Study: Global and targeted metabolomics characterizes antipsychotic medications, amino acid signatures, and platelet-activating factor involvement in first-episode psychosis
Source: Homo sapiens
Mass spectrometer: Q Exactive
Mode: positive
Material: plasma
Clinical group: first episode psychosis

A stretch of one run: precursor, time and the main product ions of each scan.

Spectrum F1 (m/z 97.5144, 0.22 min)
60-100%: 55.935 72.937
25-60%: 56.965 90.948
5-25%: 56.943
0-5%: 80.024

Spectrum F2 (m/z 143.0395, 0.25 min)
60-100%: 55.935 72.937
25-60%: 56.943 56.965 84.960 90.948 113.964
5-25%: 57.935 60.045 71.952 97.008 102.970 108.958 116.972 120.024 131.974
0-5%: 73.937 120.981

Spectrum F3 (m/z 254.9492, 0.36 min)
60-100%: 56.965
25-60%: 55.935 231.995 250.006
5-25%: 213.923
0-5%: 51.023 53.039 55.055 57.070 69.070 72.937 73.991 74.975 95.049 101.932 158.029 166.017 251.009

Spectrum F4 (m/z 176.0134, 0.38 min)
60-100%: 55.935 56.965
25-60%: 57.070 72.937
5-25%: 50.016 53.003 71.929 73.991 90.948 97.008 125.003 125.961 128.951 135.946 146.962 153.956 158.003
0-5%: 51.023

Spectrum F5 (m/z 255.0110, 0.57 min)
60-100%: 56.965
25-60%: 231.995 250.007
5-25%: 51.023 55.935 72.937 73.991
0-5%: 50.016 55.055 57.070 69.070 84.959 90.948 95.049 213.924 232.996 250.939 255.012

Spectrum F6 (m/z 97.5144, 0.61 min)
60-100%: 55.935 56.965 72.937
25-60%: 90.948
5-25%: 56.943
0-5%: 68.913 70.065 70.942

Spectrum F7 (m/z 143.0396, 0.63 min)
60-100%: 55.935 56.965 72.937
25-60%: 56.943 84.960 90.948 97.008 113.964
5-25%: 57.935 95.049 102.970 120.024 120.981 131.974
0-5%: 51.023 60.045 88.076 108.958

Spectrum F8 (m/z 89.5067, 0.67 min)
60-100%: 56.965
5-25%: 55.935 72.937
0-5%: 60.958

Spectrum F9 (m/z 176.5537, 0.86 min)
60-100%: 55.935 56.965 57.070
5-25%: 50.016 71.929 72.937 73.991 90.948 97.008 125.002 128.951 135.945 146.961
0-5%: 51.023 53.003 58.074 108.958 158.962

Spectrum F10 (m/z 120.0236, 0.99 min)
60-100%: 97.008
25-60%: 120.024
5-25%: 56.965 78.997 91.054
0-5%: 59.930 65.039 72.038

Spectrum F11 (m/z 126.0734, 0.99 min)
60-100%: 56.965 84.960
5-25%: 71.952 102.970 120.981
0-5%: 53.939 93.037

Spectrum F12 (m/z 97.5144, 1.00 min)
60-100%: 55.935 56.965 72.937
5-25%: 90.948
0-5%: 53.939 56.943 70.942 86.902

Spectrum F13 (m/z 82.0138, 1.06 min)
60-100%: 56.965
5-25%: 58.998 71.029 77.008
0-5%: 80.034

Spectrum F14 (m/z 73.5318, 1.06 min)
60-100%: 58.998
25-60%: 59.521 71.029
5-25%: 55.055 59.999 60.996 64.955 68.527
0-5%: 59.073 60.022 60.520 60.958 69.027 72.028

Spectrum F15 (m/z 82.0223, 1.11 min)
60-100%: 56.965
5-25%: 58.998 77.008
0-5%: 60.958 78.991

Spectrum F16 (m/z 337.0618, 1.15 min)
60-100%: 337.062
5-25%: 62.982 80.948 132.004 203.077 204.024 279.057
0-5%: 82.945 98.018 98.921 146.019 164.029 175.046 178.009 232.755 247.751 261.047 303.848

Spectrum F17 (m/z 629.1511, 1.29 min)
60-100%: 337.062
5-25%: 62.982 132.003 315.080 338.066 629.153

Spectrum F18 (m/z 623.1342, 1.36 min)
60-100%: 56.965
25-60%: 331.045
5-25%: 72.960 287.055 623.137
0-5%: 71.952 123.092 128.002 142.018 305.065 332.047 349.055

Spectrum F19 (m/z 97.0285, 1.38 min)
60-100%: 56.965
5-25%: 60.045
0-5%: 76.515

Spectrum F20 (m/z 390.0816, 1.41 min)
60-100%: 56.965
25-60%: 331.045
5-25%: 149.023 225.054 243.065 287.055 345.984
0-5%: 71.952 132.003 199.076 269.045 279.004 291.972 332.047 349.057

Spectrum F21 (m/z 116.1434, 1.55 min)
60-100%: 70.065
5-25%: 56.965 57.935 116.144
0-5%: 55.018 55.055 55.935 71.068 74.931 74.938 92.948 93.037

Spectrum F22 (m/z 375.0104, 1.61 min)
60-100%: 56.965
5-25%: 243.004 261.014 375.011
0-5%: 191.018 350.017

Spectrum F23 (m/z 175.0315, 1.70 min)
60-100%: 56.965
5-25%: 55.935 70.065 84.960 97.008 125.002 165.007
0-5%: 53.003 57.070 58.065 72.937 102.970 119.001 158.004

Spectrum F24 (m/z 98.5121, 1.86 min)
60-100%: 56.965
25-60%: 55.935 72.937
5-25%: 57.935 60.062 90.947

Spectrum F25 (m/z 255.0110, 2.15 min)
60-100%: 56.965
25-60%: 231.995 250.006
5-25%: 51.023 55.935 73.991 230.994
0-5%: 50.015 55.055 57.070 69.070 71.085 72.937 74.975 95.049 158.028 213.922 214.089

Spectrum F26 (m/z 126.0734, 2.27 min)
60-100%: 56.965 84.960
5-25%: 71.952 93.037 102.970 120.981

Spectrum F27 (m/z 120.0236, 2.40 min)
60-100%: 97.008
25-60%: 120.024
5-25%: 56.965 78.997 91.054
0-5%: 51.023 53.002 59.931 61.928 65.039

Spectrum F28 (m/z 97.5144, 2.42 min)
60-100%: 55.935 56.965
25-60%: 72.937 90.948
5-25%: 71.940
0-5%: 53.939 54.938 56.943 66.913

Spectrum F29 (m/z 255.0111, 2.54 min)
60-100%: 56.965
25-60%: 231.995 250.006
5-25%: 55.935 73.991
0-5%: 51.023 55.055 57.070 57.935 67.054 69.070 71.086 72.937 83.085 95.049 251.011

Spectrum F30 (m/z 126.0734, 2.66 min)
60-100%: 56.965 84.960
5-25%: 71.952 93.037 102.970 120.981
